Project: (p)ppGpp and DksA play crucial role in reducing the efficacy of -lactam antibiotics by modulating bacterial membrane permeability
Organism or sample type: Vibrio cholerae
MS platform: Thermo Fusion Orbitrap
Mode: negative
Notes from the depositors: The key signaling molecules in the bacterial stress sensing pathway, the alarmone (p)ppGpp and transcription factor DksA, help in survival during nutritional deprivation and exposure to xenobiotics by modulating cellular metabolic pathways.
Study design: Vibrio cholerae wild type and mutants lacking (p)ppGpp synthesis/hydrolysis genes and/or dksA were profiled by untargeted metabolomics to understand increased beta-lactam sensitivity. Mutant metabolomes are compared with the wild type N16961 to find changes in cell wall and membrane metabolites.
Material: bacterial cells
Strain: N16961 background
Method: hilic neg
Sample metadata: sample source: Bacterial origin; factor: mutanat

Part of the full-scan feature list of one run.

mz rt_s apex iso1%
378.865 830 5.5e3 -
201.026 832 5.0e4 -
82.030 832 6.1e3 -
264.914 832 5.0e3 -
98.967 833 4.7e4 -
151.051 833 5.3e3 -
320.747 835 5.3e3 -
306.853 835 5.3e3 -
134.047 837 3.5e4 -
99.009 837 8.2e3 -
664.765 837 5.0e3 -
223.020 837 4.9e3 -
510.934 839 4.9e3 -
228.008 840 6.1e3 -
83.025 842 3.7e4 -
508.746 844 5.1e3 -
391.021 846 2.3e4 -
291.028 846 1.6e4 -
231.006 846 5.8e3 -
116.972 847 5.5e4 -
144.111 849 2.9e4 -
384.784 849 4.9e3 -
98.967 851 5.0e4 -
115.040 851 4.1e4 -
185.118 851 1.6e4 -
144.075 851 5.8e3 -
530.850 851 5.7e3 -
134.047 853 3.5e4 -
213.186 853 5.4e3 -
115.076 855 2.6e4 -
624.747 855 5.0e3 -
116.972 858 5.4e4 -
123.009 858 5.7e3 -
75.009 862 3.8e4 -
362.820 865 1.0e4 -
428.857 865 4.9e3 -
115.040 867 4.1e4 -
143.071 867 4.0e4 -
670.838 869 5.0e3 -
116.972 870 5.3e4 -
155.046 870 5.3e3 -
223.082 872 6.3e3 -
101.024 876 5.1e4 6
98.967 876 4.5e4 -
103.003 876 4.9e3 -
129.056 877 4.0e4 -
386.865 879 1.1e4 -
145.087 881 1.2e4 -
101.024 883 5.5e4 -
75.009 883 4.3e4 -
83.025 883 4.2e4 -
221.067 883 5.3e3 -
272.913 883 4.8e3 -
130.059 884 5.2e3 -
82.030 886 5.1e3 -
83.025 888 3.9e4 -
97.041 888 1.2e4 -
141.030 888 5.0e3 -
121.039 890 6.5e3 -
98.967 895 5.1e4 -
115.040 895 4.2e4 -
129.056 895 3.6e4 -
123.020 895 5.8e3 -
141.092 897 5.0e3 -
127.001 898 3.5e4 -
179.038 898 2.1e4 -
116.972 900 4.9e4 -
143.071 900 4.0e4 -
157.087 900 3.7e4 13
163.040 900 6.8e3 -
136.923 900 6.4e3 -
280.927 900 5.0e3 -
98.025 904 3.3e4 -
540.746 904 6.4e3 -
378.865 904 6.2e3 -
338.775 904 5.6e3 -
116.972 907 5.3e4 -
134.047 907 3.2e4 -
129.056 909 4.1e4 -
468.868 911 5.6e3 -
174.992 913 3.8e4 -
484.842 914 5.7e3 -
494.958 914 4.9e3 -
272.970 916 6.0e3 -
410.910 916 5.4e3 -
664.765 916 5.1e3 -
212.989 918 9.2e3 -
98.967 921 4.9e4 -
134.047 921 3.5e4 -
159.103 921 8.8e3 -
129.056 923 4.0e4 -
102.019 923 1.3e4 -
115.040 925 3.7e4 -
120.928 927 5.3e3 -
202.029 930 4.9e3 -
117.056 934 1.0e4 -
223.020 935 5.3e3 -
372.813 937 4.9e3 -
143.071 939 4.0e4 -
314.980 939 1.1e4 -
